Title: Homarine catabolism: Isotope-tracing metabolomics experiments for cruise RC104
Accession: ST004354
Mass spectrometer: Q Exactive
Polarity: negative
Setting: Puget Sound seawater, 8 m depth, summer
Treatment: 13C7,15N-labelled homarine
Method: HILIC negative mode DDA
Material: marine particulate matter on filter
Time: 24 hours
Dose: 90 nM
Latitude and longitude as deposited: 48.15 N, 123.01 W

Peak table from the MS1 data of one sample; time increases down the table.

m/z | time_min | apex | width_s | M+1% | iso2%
185.154 | 1.59 | 3.8e4 | 23 | - | -
247.134 | 1.59 | 3.3e4 | 22 | - | -
235.134 | 1.59 | 2.7e4 | 26 | - | -
259.134 | 1.59 | 2.3e4 | 15 | - | -
219.102 | 1.59 | 2.1e4 | 47 | - | -
322.174 | 1.59 | 2.0e4 | 26 | - | -
277.181 | 1.59 | 1.9e4 | 12 | - | -
311.186 | 1.59 | 1.8e4 | 25 | - | -
246.158 | 1.59 | 1.8e4 | 11 | - | -
293.203 | 1.59 | 1.4e4 | 13 | - | -
177.091 | 1.62 | 7.1e4 | 26 | - | -
245.154 | 1.62 | 5.9e4 | 13 | - | -
345.171 | 1.62 | 4.0e4 | 26 | - | -
225.113 | 1.62 | 3.5e4 | 12 | - | -
373.202 | 1.62 | 3.2e4 | 18 | - | -
243.196 | 1.62 | 2.6e4 | 16 | - | -
248.080 | 1.62 | 2.4e4 | 21 | - | -
125.898 | 1.62 | 2.4e4 | 35 | - | -
61.998 | 1.62 | 2.3e4 | 19 | - | -
315.160 | 1.62 | 2.2e4 | 18 | - | -
165.040 | 1.62 | 2.1e4 | 28 | - | -
207.066 | 1.62 | 1.8e4 | 27 | - | -
201.164 | 1.62 | 1.8e4 | 12 | - | -
253.144 | 1.62 | 1.7e4 | 39 | - | -
289.144 | 1.62 | 1.6e4 | 33 | - | -
231.139 | 1.62 | 1.5e4 | 22 | - | -
339.218 | 1.62 | 1.5e4 | 15 | - | -
236.125 | 1.62 | 1.4e4 | 9 | - | -
317.176 | 1.62 | 1.4e4 | 19 | - | -
61.115 | 1.64 | 1.1e5 | 8 | - | -
221.118 | 1.64 | 4.3e4 | 22 | - | -
285.207 | 1.64 | 4.1e4 | 29 | - | -
301.145 | 1.64 | 2.8e4 | 5 | - | -
187.133 | 1.64 | 2.5e4 | 9 | - | -
353.233 | 1.64 | 2.0e4 | 32 | - | -
333.171 | 1.64 | 1.9e4 | 18 | - | -
177.128 | 1.64 | 1.8e4 | 11 | - | -
205.123 | 1.64 | 1.7e4 | 34 | - | -
267.160 | 1.64 | 1.7e4 | 33 | - | -
288.998 | 1.64 | 1.5e4 | 30 | - | -
